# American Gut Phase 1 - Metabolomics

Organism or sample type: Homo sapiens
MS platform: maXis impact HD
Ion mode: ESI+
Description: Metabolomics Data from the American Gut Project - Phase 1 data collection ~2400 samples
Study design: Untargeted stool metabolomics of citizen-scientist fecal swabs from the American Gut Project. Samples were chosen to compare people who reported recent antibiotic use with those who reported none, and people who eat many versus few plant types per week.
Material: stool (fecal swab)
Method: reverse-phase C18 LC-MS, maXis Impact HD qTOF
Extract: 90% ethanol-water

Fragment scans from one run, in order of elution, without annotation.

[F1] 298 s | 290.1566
- 117.088,4
- 126.043,4
- 139.048,4
- 148.056,4
- 154.114,4
- 163.026,6
- 171.136,26
- 174.071,10
- 183.077,9
- 189.044,8
- 196.083,4
- 207.033,4
- 207.057,11
- 226.097,4
- 227.101,4
- 233.043,5
- 233.064,6
- 242.243,4
- 251.075,16
- 275.202,4
- 277.099,9
- 290.158,100

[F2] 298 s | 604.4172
- 89.059,6
- 133.086,6
- 171.138,100
- 172.141,12
- 585.385,18
- 586.387,5
- 602.411,60
- 604.415,3

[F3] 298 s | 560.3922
- 89.060,4
- 133.086,6
- 171.138,100
- 172.141,10
- 541.358,21
- 542.361,5
- 558.385,42

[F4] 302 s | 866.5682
- 89.059,14
- 133.085,11
- 171.137,96
- 172.139,25
- 177.114,7
- 215.167,4
- 851.526,3
- 866.574,100

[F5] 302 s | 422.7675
- 87.045,3
- 89.060,10
- 127.110,7
- 133.086,4
- 152.063,3
- 155.109,3
- 171.137,100
- 172.142,21
- 177.114,8
- 189.044,7
- 210.114,3
- 222.141,3
- 359.701,3
- 392.135,3

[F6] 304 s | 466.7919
- 89.061,6
- 93.069,3
- 127.113,8
- 133.084,9
- 142.063,4
- 171.138,100
- 172.140,15
- 177.066,4
- 177.113,6
- 215.171,4
- 295.686,5
- 337.110,4
- 348.182,4
- 373.154,3
- 384.234,3
- 391.153,4
- 407.200,7
- 409.172,4
- 424.133,4
- 448.304,4
- 450.969,3
- 458.793,4

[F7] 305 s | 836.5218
- 133.091,23
- 169.084,8
- 171.137,100
- 172.075,7
- 172.140,25
- 177.114,7
- 181.100,8
- 205.195,13
- 206.929,7
- 253.165,7
- 259.149,7
- 310.388,10
- 315.219,7
- 388.665,8
- 411.248,15
- 463.256,8
- 613.345,8
- 728.384,12
- 817.469,9
- 834.463,9
- 834.530,11
- 836.511,67

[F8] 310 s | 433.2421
- 107.085,5
- 111.050,4
- 119.085,100
- 120.088,7
- 129.055,3
- 135.080,27
- 136.081,3
- 147.063,10
- 281.138,7
- 405.160,9
- 415.214,22
- 416.207,9
- 423.171,6
- 428.184,3
- 430.131,5

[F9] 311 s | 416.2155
- 83.048,3
- 119.085,100
- 120.088,16
- 133.064,4
- 135.080,32
- 147.066,5
- 221.151,3
- 221.193,3
- 257.001,3
- 281.141,4
- 373.136,4
- 391.145,9
- 409.163,6
- 416.220,5

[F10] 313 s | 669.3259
- 89.058,11
- 115.070,9
- 133.085,20
- 172.142,17
- 215.165,10
- 242.188,11
- 323.265,16
- 325.143,13
- 335.166,15
- 341.110,10
- 343.148,15
- 354.221,13
- 357.146,100
- 358.148,14
- 457.143,10
- 489.339,11
- 572.355,13
- 575.337,12
- 649.380,10
- 655.990,19
- 658.375,10
- 667.334,13

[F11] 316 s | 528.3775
- 87.045,6
- 133.085,14
- 185.152,100
- 186.155,9
- 203.110,9
- 228.971,5
- 231.177,15
- 243.155,5
- 269.231,5
- 281.207,5
- 397.156,5
- 405.226,5
- 447.129,6
- 458.349,6
- 493.379,6
- 495.263,5
- 512.358,5
- 525.218,7
- 525.326,10
- 526.191,6
- 526.298,9
- 528.378,28

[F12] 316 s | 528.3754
- 129.099,6
- 143.103,4
- 159.089,5
- 171.139,6
- 185.153,100
- 186.152,5
- 187.157,4
- 227.115,4
- 241.995,4
- 243.191,4
- 253.212,7
- 335.225,4
- 411.154,6
- 420.187,5
- 449.709,5
- 471.262,7
- 488.156,5
- 489.111,5
- 502.205,4
- 511.359,13
- 512.355,5
- 525.239,5

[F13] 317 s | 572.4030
- 95.086,8
- 119.083,17
- 147.060,8
- 185.155,100
- 186.155,19
- 193.099,8
- 199.125,8
- 235.065,9
- 253.215,26
- 267.182,9
- 337.131,9
- 391.188,10
- 465.297,8
- 526.108,8
- 553.396,13
- 555.368,32
- 556.370,12
- 568.171,9
- 569.298,17
- 569.344,11
- 570.245,8
- 572.404,38

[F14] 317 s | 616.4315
- 92.018,9
- 133.087,19
- 151.108,9
- 185.155,100
- 186.156,13
- 213.931,8
- 227.929,11
- 243.936,11
- 245.937,16
- 247.911,7
- 247.934,13
- 269.210,11
- 274.934,10
- 318.245,8
- 325.184,8
- 371.965,9
- 394.976,11
- 453.093,11
- 475.997,9
- 584.694,8
- 599.398,9
- 616.425,40

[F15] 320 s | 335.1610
- 79.055,6
- 81.070,5
- 88.046,4
- 136.011,7
- 185.120,5
- 197.047,4
- 197.181,3
- 198.186,6
- 199.165,3
- 227.199,3
- 253.093,3
- 273.010,5
- 283.077,4
- 290.003,4
- 290.152,6
- 291.055,5
- 304.143,5
- 315.173,3
- 315.209,3
- 333.139,4
- 333.186,5
- 335.161,100

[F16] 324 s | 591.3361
- 87.043,10
- 98.989,9
- 118.085,8
- 119.084,7
- 131.084,8
- 155.072,8
- 172.138,10
- 185.113,10
- 236.938,10
- 279.222,8
- 377.154,7
- 413.247,8
- 492.069,11
- 515.284,7
- 540.186,7
- 555.336,9
- 574.370,9
- 584.336,7
- 587.299,8
- 589.352,15
- 589.409,10
- 591.336,100

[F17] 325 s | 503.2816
- 85.102,5
- 95.086,5
- 119.085,5
- 133.085,6
- 139.114,4
- 143.028,5
- 149.140,5
- 163.124,5
- 227.053,6
- 240.984,5
- 247.178,8
- 368.217,5
- 427.208,5
- 443.047,5
- 458.151,7
- 458.181,4
- 465.158,5
- 467.142,5
- 496.279,4
- 500.341,5
- 501.303,7
- 503.283,100

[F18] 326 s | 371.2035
- 120.978,3
- 124.083,2
- 129.065,2
- 147.112,3
- 171.127,4
- 177.029,3
- 190.061,3
- 191.095,3
- 214.142,4
- 242.891,2
- 249.180,3
- 260.002,2
- 261.104,2
- 301.198,2
- 319.238,2
- 328.009,4
- 328.209,2
- 337.254,2
- 345.196,3
- 353.050,3
- 369.007,2
- 371.204,100

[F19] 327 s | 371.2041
- 123.080,6
- 123.105,6
- 125.091,6
- 157.066,7
- 212.918,8
- 251.201,6
- 252.199,6
- 275.233,5
- 277.017,5
- 298.239,5
- 301.124,4
- 319.236,3
- 325.194,4
- 328.202,17
- 331.192,5
- 346.211,6
- 351.130,6
- 355.263,7
- 371.205,100

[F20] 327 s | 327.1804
- 95.088,9
- 97.103,8
- 101.937,8
- 105.031,15
- 107.088,12
- 109.027,11
- 118.074,9
- 119.087,9
- 124.124,12
- 125.019,9
- 129.072,8
- 131.086,10
- 133.061,9
- 155.027,10
- 161.098,8
- 191.180,8
- 199.043,8
- 228.154,8
- 264.837,9
- 265.184,10
- 285.275,10
- 327.178,100

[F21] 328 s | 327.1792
- 84.959,10
- 95.048,11
- 115.073,15
- 131.084,20
- 137.067,9
- 147.078,10
- 157.103,9
- 160.091,13
- 171.018,10
- 174.983,8
- 185.030,11
- 189.151,8
- 200.043,8
- 210.139,8
- 247.120,8
- 267.199,9
- 276.121,10
- 278.970,10
- 290.089,9
- 291.748,10
- 309.185,16
- 327.176,100

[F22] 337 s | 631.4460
- 89.059,4
- 133.085,6
- 199.169,100
- 200.173,11
- 613.416,20
- 614.419,7
- 631.446,27

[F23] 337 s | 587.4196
- 89.060,4
- 133.086,5
- 199.169,100
- 200.172,12
- 569.390,15
- 570.393,4
- 587.421,11

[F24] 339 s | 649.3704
- 85.069,2
- 89.057,2
- 147.109,2
- 199.163,4
- 200.170,2
- 202.175,1
- 221.135,2
- 254.909,1
- 275.111,4
- 309.208,2
- 347.227,3
- 425.273,2
- 429.240,2
- 471.284,1
- 573.356,2
- 591.371,3
- 645.399,1
- 646.427,2
- 647.217,1
- 647.334,3
- 647.429,7
- 649.378,100

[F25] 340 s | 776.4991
- 87.042,5
- 103.038,7
- 163.090,6
- 177.109,8
- 199.168,100
- 200.177,20
- 236.120,5
- 280.996,7
- 315.200,8
- 325.276,10
- 326.265,5
- 371.162,7
- 419.169,7
- 499.778,6
- 561.422,5
- 693.477,23
- 694.481,9
- 728.373,5
- 759.475,5
- 768.753,5
- 774.558,8
- 776.505,58

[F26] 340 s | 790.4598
- 133.085,4
- 163.033,4
- 177.109,4
- 179.083,5
- 199.166,27
- 221.133,5
- 306.202,4
- 371.158,4
- 419.179,4
- 668.738,3
- 669.341,3
- 675.467,4
- 689.531,6
- 693.478,100
- 694.489,24
- 695.486,8
- 715.523,4
- 727.352,3
- 729.357,5
- 743.328,3
- 743.366,4
- 786.556,5

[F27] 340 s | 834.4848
- 87.044,3
- 89.061,4
- 177.118,4
- 178.122,3
- 199.170,16
- 251.093,3
- 487.221,4
- 732.538,4
- 733.540,5
- 734.544,6
- 737.419,8
- 737.506,100
- 738.507,42
- 739.510,9
- 834.485,6

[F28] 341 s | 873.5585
- 133.089,21
- 161.126,7
- 171.125,8
- 177.115,10
- 197.119,8
- 221.144,10
- 253.155,8
- 513.251,7
- 521.294,7
- 538.275,7
- 573.197,8
- 637.697,7
- 705.025,7
- 776.571,67
- 777.571,41
- 778.591,14
- 781.522,100
- 811.364,8
- 852.707,8
- 859.484,9
- 869.512,13
- 870.504,7

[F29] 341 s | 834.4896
- 89.059,8
- 117.093,3
- 199.171,16
- 221.143,3
- 375.200,4
- 540.823,4
- 732.547,4
- 733.550,9
- 734.555,4
- 735.538,3
- 737.504,100
- 738.418,8
- 738.505,46
- 739.510,10
- 740.506,4
- 759.548,5
- 817.453,7
- 830.494,3

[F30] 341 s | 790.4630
- 89.059,10
- 131.081,4
- 133.089,8
- 199.165,9
- 200.174,10
- 207.126,4
- 287.763,5
- 371.165,5
- 371.223,6
- 417.486,4
- 439.229,6
- 609.326,7
- 644.571,6
- 675.462,4
- 689.539,4
- 693.479,100
- 694.476,34
- 696.501,5
- 697.993,4
- 731.335,5
- 749.353,5
- 782.456,4

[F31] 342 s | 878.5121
- 201.165,4
- 221.133,5
- 353.222,4
- 370.706,3
- 457.273,5
- 493.983,3
- 521.351,4
- 777.570,8
- 778.576,11
- 781.530,100
- 782.529,47
- 783.526,10
- 783.549,9
- 784.521,5
- 797.482,3
- 817.379,3
- 856.223,4
- 875.000,3

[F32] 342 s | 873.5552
- 89.061,11
- 141.068,9
- 177.113,18
- 239.126,11
- 254.149,9
- 297.183,16
- 441.157,10
- 485.256,9
- 539.306,9
- 546.357,11
- 759.544,25
- 776.563,76
- 777.587,34
- 778.576,19
- 781.526,100
- 782.530,24
- 788.749,10
- 809.407,12
- 825.317,11
- 825.504,10
- 870.516,12
- 871.666,9

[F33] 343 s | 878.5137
- 89.058,3
- 176.103,3
- 221.137,3
- 230.044,3
- 318.217,3
- 325.190,4
- 349.184,3
- 428.170,4
- 577.294,3
- 665.418,3
- 747.274,5
- 777.571,13
- 778.618,4
- 781.529,100
- 782.533,46
- 783.538,10
- 797.494,5
- 803.581,3
- 817.373,8
- 852.869,3

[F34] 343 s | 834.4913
- 83.053,4
- 122.060,3
- 190.169,3
- 227.205,4
- 279.214,3
- 283.142,3
- 339.231,4
- 469.733,4
- 516.303,5
- 576.379,3
- 582.355,3
- 613.303,4
- 640.344,3
- 734.556,3
- 737.504,100
- 738.501,25
- 739.515,7
- 740.506,4
- 753.818,4
- 830.449,6
- 830.537,5
- 834.493,5

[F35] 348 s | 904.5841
- 89.060,15
- 93.066,9
- 133.094,11
- 171.137,100
- 197.129,9
- 215.125,37
- 260.162,8
- 321.239,9
- 349.220,15
- 385.179,22
- 399.950,9
- 427.311,10
- 529.803,10
- 564.249,8
- 612.638,10
- 700.412,10
- 825.571,30
- 826.556,11
- 827.566,9
- 830.548,12
- 902.373,9
- 904.581,32

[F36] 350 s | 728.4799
- 89.061,9
- 125.096,7
- 131.087,9
- 133.086,12
- 171.138,100
- 172.147,14
- 215.129,49
- 253.198,8
- 281.239,12
- 297.242,32
- 303.184,11
- 347.205,8
- 371.147,7
- 385.182,42
- 386.182,11
- 423.355,7
- 437.255,8
- 649.452,15
- 650.450,9
- 725.477,7
- 726.342,8
- 728.483,88

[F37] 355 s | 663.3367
- 89.061,5
- 133.090,7
- 135.089,3
- 222.156,4
- 280.172,4
- 297.184,4
- 392.758,4
- 415.250,4
- 525.304,3
- 543.391,16
- 544.393,6
- 583.434,12
- 585.342,6
- 607.314,4
- 620.404,4
- 643.483,4
- 655.078,4
- 660.491,6
- 661.367,3
- 661.414,11
- 661.490,7
- 663.337,100

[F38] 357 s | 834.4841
- 133.085,8
- 399.251,4
- 733.545,8
- 734.549,3
- 737.400,5
- 737.503,100
- 738.507,55
- 739.511,8
- 740.513,6

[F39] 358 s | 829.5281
- 89.058,5
- 133.086,5
- 177.113,7
- 265.154,5
- 277.096,6
- 296.201,5
- 297.244,5
- 525.286,5
- 716.529,5
- 732.260,5
- 732.489,5
- 732.549,68
- 733.549,21
- 734.552,10
- 737.503,100
- 738.503,13
- 757.417,6
- 825.503,4
- 825.560,6
- 825.846,4
- 826.056,5
- 826.563,4

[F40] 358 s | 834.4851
- 133.089,5
- 733.546,8
- 737.501,100
- 738.505,37
- 739.507,10
- 759.544,3
- 797.403,3
- 832.048,3

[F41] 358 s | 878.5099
- 177.111,5
- 777.580,8
- 778.577,7
- 781.526,100
- 782.529,41
- 783.541,11

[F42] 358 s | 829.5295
- 89.062,9
- 133.085,10
- 177.115,5
- 251.080,4
- 265.163,7
- 283.183,5
- 475.227,4
- 476.243,4
- 640.375,4
- 653.401,4
- 713.457,4
- 715.529,4
- 732.543,67
- 733.554,26
- 734.555,4
- 737.173,5
- 737.505,100
- 738.496,20
- 808.791,4
- 812.491,5
- 825.560,4
- 827.999,6

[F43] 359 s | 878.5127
- 777.576,7
- 778.577,5
- 781.531,100
- 782.532,31
- 783.534,6

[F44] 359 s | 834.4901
- 133.083,5
- 223.151,4
- 279.205,6
- 399.257,5
- 719.498,5
- 732.535,3
- 733.547,7
- 734.551,5
- 737.505,100
- 738.512,31
- 739.507,7
- 759.386,3
- 760.380,3
- 831.494,3

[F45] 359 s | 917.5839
- 89.059,5
- 133.086,8
- 135.086,5
- 169.198,7
- 171.138,13
- 177.115,6
- 199.244,4
- 237.056,5
- 257.249,5
- 265.163,8
- 576.774,5
- 577.127,7
- 677.971,6
- 757.492,4
- 803.572,7
- 804.588,8
- 820.599,69
- 821.600,38
- 822.622,10
- 823.578,4
- 825.554,100
- 826.557,25

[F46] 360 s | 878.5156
- 133.087,7
- 171.115,4
- 171.138,6
- 213.166,3
- 309.192,3
- 764.510,3
- 777.581,6
- 778.573,4
- 781.527,100
- 782.531,41
- 783.535,13
- 831.055,3
- 875.573,6

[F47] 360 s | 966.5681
- 133.086,4
- 258.139,3
- 277.198,4
- 430.785,3
- 431.252,4
- 497.757,3
- 848.609,4
- 852.689,3
- 864.633,11
- 865.634,18
- 866.612,4
- 867.658,4
- 869.582,100
- 869.942,5
- 870.587,48
- 871.598,21
- 891.593,3
- 892.628,3

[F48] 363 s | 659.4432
- 118.088,10
- 133.083,20
- 147.121,10
- 165.090,10
- 177.111,16
- 199.169,100
- 209.120,9
- 227.195,13
- 243.155,11
- 333.218,12
- 357.260,11
- 385.179,14
- 496.831,14
- 546.603,12
- 617.423,12
- 619.914,14
- 621.020,12
- 622.902,15
- 643.411,10
- 657.442,10
- 657.919,10
- 659.450,25

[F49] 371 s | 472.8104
- 89.059,8
- 133.086,11
- 177.111,4
- 183.175,5
- 227.201,100
- 228.204,14

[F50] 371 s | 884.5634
- 89.060,2
- 133.085,2
- 227.201,11
- 228.204,7
- 229.208,3
- 880.611,9
- 881.524,2
- 881.615,5
- 882.034,2
- 882.537,1
- 884.564,100

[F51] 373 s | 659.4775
- 89.059,5
- 133.086,5
- 227.201,100
- 228.204,15
- 641.448,11
- 642.451,4
- 659.478,18

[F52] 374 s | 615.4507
- 89.060,4
- 133.086,5
- 227.201,100
- 228.204,15
- 597.420,11
- 598.425,4
- 615.450,13

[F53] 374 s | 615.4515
- 89.060,4
- 133.086,5
- 227.201,100
- 228.204,15
- 597.421,18
- 598.424,6
- 615.451,19

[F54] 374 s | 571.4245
- 89.060,3
- 133.086,4
- 227.201,100
- 228.204,15
- 553.396,16
- 554.399,5
- 571.425,9

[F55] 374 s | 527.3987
- 89.059,3
- 133.086,4
- 227.201,100
- 228.204,14
- 509.369,17
- 510.374,6
- 527.397,5

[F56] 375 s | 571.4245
- 89.059,3
- 133.086,4
- 227.201,100
- 228.204,14
- 553.395,21
- 554.398,6
- 571.425,14

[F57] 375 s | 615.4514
- 89.060,4
- 133.086,5
- 227.201,100
- 228.204,16
- 597.421,13
- 598.424,4
- 615.451,14

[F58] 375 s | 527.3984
- 133.086,3
- 227.201,100
- 228.204,14
- 509.369,17
- 510.373,5
- 527.399,6

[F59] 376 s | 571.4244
- 89.059,3
- 133.086,4
- 227.201,100
- 228.204,15
- 553.395,21
- 554.398,6
- 571.425,14

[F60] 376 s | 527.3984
- 227.201,100
- 228.204,14
- 509.369,17
- 510.372,5
- 527.398,6

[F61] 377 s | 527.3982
- 227.201,100
- 228.204,15
- 509.369,17
- 510.373,5
- 527.398,6

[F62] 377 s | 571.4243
- 89.060,4
- 133.086,4
- 227.201,100
- 228.204,15
- 553.396,16
- 554.399,5
- 571.425,10

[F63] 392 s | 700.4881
- 89.056,13
- 99.080,8
- 119.049,6
- 133.083,12
- 143.106,53
- 144.112,7
- 163.115,8
- 171.139,100
- 172.139,14
- 222.138,6
- 227.200,24
- 241.214,14
- 284.247,7
- 457.292,7
- 683.467,8
- 697.384,39
- 697.447,29
- 697.908,8
- 698.384,16
- 698.455,8
- 698.924,7
- 700.481,56
